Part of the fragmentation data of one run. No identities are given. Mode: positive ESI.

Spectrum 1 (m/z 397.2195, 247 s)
# m/z,相対強度 [%]
63.977,2
183.029,3
184.233,2
269.143,3
277.968,3
372.246,3
379.207,3
397.221,100

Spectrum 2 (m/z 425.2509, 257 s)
# m/z,相対強度 [%]
59.050,3
74.030,3
81.969,3
85.065,3
97.102,3
137.060,6
147.044,4
149.059,3
151.151,3
162.067,4
183.847,4
206.103,3
209.079,4
284.820,4
377.115,10
385.158,9
386.119,4
395.126,8
425.257,100

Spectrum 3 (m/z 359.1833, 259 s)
# m/z,相対強度 [%]
55.055,6
56.063,5
69.035,6
85.018,5
95.086,9
97.101,11
99.080,7
121.102,7
125.096,14
137.060,9
153.091,7
233.124,7
313.179,6
340.128,9
341.172,18
359.182,100

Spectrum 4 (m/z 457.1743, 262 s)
# m/z,相対強度 [%]
55.986,4
83.086,7
160.887,5
213.043,15
227.059,19
227.127,10
231.054,51
240.276,5
245.069,50
245.139,7
249.064,22
263.080,29
287.078,30
301.095,33
430.016,6
433.686,6
437.531,6
454.329,5
457.175,100

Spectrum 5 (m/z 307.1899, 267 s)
# m/z,相対強度 [%]
69.070,8
71.086,13
79.055,9
81.071,11
93.070,13
95.086,14
99.081,11
105.070,14
107.086,25
109.101,10
111.081,8
119.086,9
121.065,9
121.101,9
123.081,8
131.085,8
133.101,11
135.080,15
145.101,13
147.080,8
147.117,10
149.096,7
153.091,24
159.117,16
161.096,9
163.111,10
173.096,9
205.123,7
215.179,32
225.164,23
243.174,100
247.169,9
248.163,7
261.185,56
289.179,67
307.188,75

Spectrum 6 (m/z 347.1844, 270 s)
# m/z,相対強度 [%]
201.091,39
213.091,4
219.101,7
227.107,6
241.158,5
283.169,15
301.180,8
305.138,4
329.174,100
330.178,9
347.183,82

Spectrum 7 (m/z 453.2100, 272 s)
# m/z,相対強度 [%]
91.054,4
95.086,3
97.101,7
98.040,3
107.086,6
121.101,4
125.096,5
145.101,5
173.096,6
231.951,4
242.988,4
265.143,5
453.207,100

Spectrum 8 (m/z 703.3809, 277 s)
# m/z,相対強度 [%]
353.172,18
354.174,5
355.187,14
371.182,9
372.187,9
373.198,100
374.200,10

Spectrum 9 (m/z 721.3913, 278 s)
# m/z,相対強度 [%]
223.849,4
256.006,4
272.876,5
280.797,5
343.188,7
344.000,4
353.170,9
355.187,91
356.190,9
371.183,18
373.199,11
387.179,12
389.190,44
389.236,8
390.195,12
391.209,100
392.210,8
396.213,5
529.194,5
703.638,6

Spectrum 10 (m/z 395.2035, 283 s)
# m/z,相対強度 [%]
95.086,4
109.026,8
116.071,5
124.049,5
153.052,8
252.160,4
353.171,6
355.187,100
363.178,5
395.203,92

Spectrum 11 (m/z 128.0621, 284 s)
# m/z,相対強度 [%]
55.055,8
59.050,4
67.055,6
69.071,9
71.050,3
81.070,9
83.050,6
83.086,3
85.007,5
99.081,3
109.028,3
109.101,9
122.019,4
128.062,100

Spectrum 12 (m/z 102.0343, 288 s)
# m/z,相対強度 [%]
55.055,7
56.966,100
59.061,11
60.045,9
60.958,15
74.097,7
78.998,4
79.018,29
83.050,5
84.960,5
88.024,33
97.008,22

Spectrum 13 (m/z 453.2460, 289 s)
# m/z,相対強度 [%]
99.889,7
107.085,10
109.101,13
215.074,8
243.139,7
265.148,8
453.245,100

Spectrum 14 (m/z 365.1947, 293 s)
# m/z,相対強度 [%]
55.019,3
63.941,3
68.879,3
81.071,6
87.045,5
95.086,9
105.070,6
107.086,9
109.102,5
111.082,4
135.080,5
135.117,6
147.080,5
159.118,5
175.111,5
177.091,5
209.079,4
301.180,7
323.158,4
326.008,4
347.184,11
365.193,100

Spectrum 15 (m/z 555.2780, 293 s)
# m/z,相対強度 [%]
59.050,6
83.086,16
95.086,6
111.081,12
120.026,7
125.096,13
140.069,5
183.063,7
189.112,9
197.079,14
211.094,12
259.803,6
295.810,6
367.173,9
381.187,22
395.204,11
555.277,100

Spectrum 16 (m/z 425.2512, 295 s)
# m/z,相対強度 [%]
55.055,8
81.070,10
93.070,8
95.086,9
97.102,10
107.086,7
125.097,10
131.049,8
135.117,8
145.102,8
163.112,15
181.121,6
187.075,6
200.826,5
227.128,11
267.119,7
271.293,5
372.811,7
425.254,100

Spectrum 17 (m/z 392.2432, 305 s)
# m/z,相対強度 [%]
58.066,11
60.045,7
67.055,5
71.086,4
89.917,4
93.070,6
95.086,7
99.081,5
100.076,6
107.086,6
121.101,5
123.117,5
133.102,7
147.081,5
147.117,7
149.024,5
161.096,6
203.144,5
213.128,9
227.180,5
241.195,5
249.148,8
251.179,24
269.190,52
297.187,7
311.200,13
315.195,42
316.200,8
329.213,13
333.207,10
374.232,10
392.246,100

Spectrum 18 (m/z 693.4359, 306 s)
# m/z,相対強度 [%]
323.198,11
341.207,6
343.187,8
357.203,22
358.207,8
359.219,100
360.221,9
361.125,9

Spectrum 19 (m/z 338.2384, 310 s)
# m/z,相対強度 [%]
52.031,4
52.998,4
55.019,5
55.055,4
58.048,4
61.885,4
67.055,7
69.071,12
69.902,4
71.086,11
79.055,6
81.071,10
93.070,7
95.086,13
107.086,9
109.101,8
119.086,11
121.102,7
131.085,7
133.101,7
135.081,6
137.060,6
153.091,6
162.067,5
199.941,5
269.080,14
307.096,15
319.221,13
320.228,9
338.238,100

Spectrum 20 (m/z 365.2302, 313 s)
# m/z,相対強度 [%]
50.963,2
67.055,2
85.065,3
93.070,5
95.049,3
95.086,3
105.070,3
107.086,3
109.102,4
119.085,3
121.065,3
121.102,4
139.075,3
149.096,3
153.091,3
159.117,4
167.107,3
193.122,4
209.077,4
211.094,7
223.094,3
251.088,5
273.189,4
279.756,3
314.193,3
347.184,5
347.222,5
365.231,100

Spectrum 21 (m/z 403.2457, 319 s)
# m/z,相対強度 [%]
91.055,5
95.086,4
95.937,3
109.102,4
111.081,4
133.102,6
226.815,4
358.092,4
403.248,100

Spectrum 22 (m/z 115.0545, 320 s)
# m/z,相対強度 [%]
55.935,11
56.966,10
69.070,8
70.066,5
71.030,12
72.081,6
72.938,100
73.938,10
74.938,17
80.035,6
90.948,38
91.949,4
92.948,9
108.959,16
115.054,90

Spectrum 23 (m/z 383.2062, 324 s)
# m/z,相対強度 [%]
55.019,6
55.055,34
67.055,65
69.071,17
79.055,23
81.070,16
83.086,100
91.055,7
93.071,28
95.086,19
97.102,69
107.086,22
109.102,53
111.081,53
121.065,11
125.096,88
129.091,15
135.081,11
139.075,27
143.107,10
153.091,12
157.086,42
171.102,20
173.117,15
175.097,80
189.112,75
198.148,16
213.112,42
216.159,11
227.128,50
231.122,25
245.138,26
337.180,11
365.194,8
366.302,13
383.203,100

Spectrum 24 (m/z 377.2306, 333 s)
# m/z,相対強度 [%]
67.055,4
91.055,11
92.986,4
93.070,4
107.086,5
175.075,4
183.080,7
253.086,15
277.728,4
311.697,4
335.221,5
377.231,100

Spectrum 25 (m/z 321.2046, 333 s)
# m/z,相対強度 [%]
67.055,8
71.086,11
81.070,15
91.055,8
93.070,11
95.050,11
95.086,10
99.081,13
105.070,17
107.086,22
109.101,13
119.086,14
121.065,12
121.101,13
123.117,9
133.101,16
135.080,12
145.100,8
147.117,10
149.096,11
149.133,10
151.112,15
159.117,15
167.107,14
171.117,8
173.133,9
187.148,13
205.122,7
229.159,8
257.191,17
274.225,15
275.200,12
302.221,8
303.193,14
303.228,9
321.204,100

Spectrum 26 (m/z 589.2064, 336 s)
# m/z,相対強度 [%]
137.060,43
151.075,8
161.060,20
163.075,9
175.075,15
177.091,9
189.054,100
189.090,12
190.058,4
201.054,6
203.070,5
205.050,14
247.060,28
265.086,5
293.117,10
297.112,14
311.126,5
313.143,6
315.122,5
325.143,15
343.153,11

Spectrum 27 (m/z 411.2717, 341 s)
# m/z,相対強度 [%]
58.063,6
79.055,6
81.070,10
83.086,8
93.071,5
95.086,12
121.101,6
245.930,7
403.302,7
411.273,100

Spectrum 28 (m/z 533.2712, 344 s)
# m/z,相対強度 [%]
74.097,4
123.042,10
123.080,5
160.967,5
161.057,11
175.073,7
179.006,5
217.083,9
219.099,8
275.125,100
276.129,9
317.136,22

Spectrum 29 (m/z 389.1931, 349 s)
# m/z,相対強度 [%]
93.070,3
95.086,3
107.085,4
109.101,4
226.855,3
262.137,4
298.821,3
316.812,3
327.191,3
345.201,10
389.189,100

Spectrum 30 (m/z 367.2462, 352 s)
# m/z,相対強度 [%]
57.071,9
67.055,15
69.071,8
79.054,6
81.071,12
83.086,6
93.070,7
107.086,11
109.101,9
121.102,6
149.097,10
159.117,9
167.106,8
173.132,8
177.128,7
181.047,7
247.207,9
275.202,8
293.213,8
305.183,7
314.189,13
317.212,11
327.179,7
367.246,100

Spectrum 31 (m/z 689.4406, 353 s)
# m/z,相対強度 [%]
76.942,5
184.073,10
321.180,54
323.197,13
335.190,9
339.192,43
355.223,13
373.235,100
661.206,8

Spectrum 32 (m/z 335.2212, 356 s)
# m/z,相対強度 [%]
59.050,16
69.071,8
71.050,17
81.070,20
89.060,52
93.070,15
95.086,10
105.070,12
107.086,8
109.101,23
119.086,14
121.101,11
131.085,11
133.101,7
143.085,5
145.101,16
147.117,7
157.101,8
159.117,32
167.107,6
171.117,5
173.133,6
193.122,6
197.133,7
199.148,9
201.164,100
202.167,7
213.163,22
243.210,7
247.169,10
253.195,13
259.169,14
271.205,24
299.201,8
317.210,12
335.219,59

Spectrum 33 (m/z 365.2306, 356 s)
# m/z,相対強度 [%]
59.896,2
69.070,3
71.086,5
93.070,5
95.086,5
99.081,4
107.085,3
109.102,4
121.101,4
145.100,3
151.111,3
171.117,3
175.896,3
193.123,3
208.979,3
213.128,3
292.274,3
317.211,4
318.212,3
319.223,6
333.203,4
352.797,3
365.229,100

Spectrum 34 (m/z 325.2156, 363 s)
# m/z,相対強度 [%]
57.071,2
67.055,5
69.071,4
71.086,5
79.055,2
81.070,6
83.049,2
85.066,2
95.086,6
97.065,3
105.070,3
107.086,3
109.102,6
113.953,2
119.085,3
121.101,4
125.097,2
133.101,4
137.059,3
289.179,3
293.080,2
298.185,3
302.114,3
325.213,100

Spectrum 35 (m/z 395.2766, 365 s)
# m/z,相対強度 [%]
65.092,4
67.055,4
69.071,5
81.070,8
83.050,4
95.086,11
101.959,4
105.034,6
120.989,5
187.111,6
293.079,5
355.190,7
390.170,5
395.278,100

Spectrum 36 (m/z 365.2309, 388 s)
# m/z,相対強度 [%]
66.982,5
67.055,9
71.902,6
91.055,8
95.086,12
95.923,6
109.102,10
170.799,7
333.202,18
347.149,8
365.229,100

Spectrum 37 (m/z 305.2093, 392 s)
# m/z,相対強度 [%]
55.018,2
67.055,6
69.070,5
71.086,4
79.055,4
81.070,7
83.086,3
93.070,8
95.086,4
99.080,3
105.070,4
107.086,7
109.101,8
119.086,4
121.101,4
123.117,5
133.101,5
135.081,3
135.117,4
137.133,3
147.116,6
149.132,3
151.111,4
159.117,3
161.097,3
163.148,3
167.107,4
173.132,5
199.148,3
241.111,4
241.195,3
259.170,3
259.204,5
287.164,3
287.199,3
305.209,100

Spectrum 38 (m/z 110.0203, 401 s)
# m/z,相対強度 [%]
55.055,6
67.055,48
69.071,6
72.938,5
77.999,6
79.055,6
81.070,17
86.007,4
87.005,100
88.005,8
96.010,18
97.010,8

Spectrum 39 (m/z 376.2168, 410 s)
# m/z,相対強度 [%]
81.070,4
335.189,31
353.200,100
354.203,13
359.202,4
371.210,23
376.215,9

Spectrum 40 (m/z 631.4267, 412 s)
# m/z,相対強度 [%]
335.188,25
353.156,5
353.199,100
354.202,5
371.210,43
376.215,6
631.426,13

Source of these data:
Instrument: Q Exactive
Run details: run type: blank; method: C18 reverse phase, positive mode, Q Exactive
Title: ONR Primary - Stool and Plasma
Tags: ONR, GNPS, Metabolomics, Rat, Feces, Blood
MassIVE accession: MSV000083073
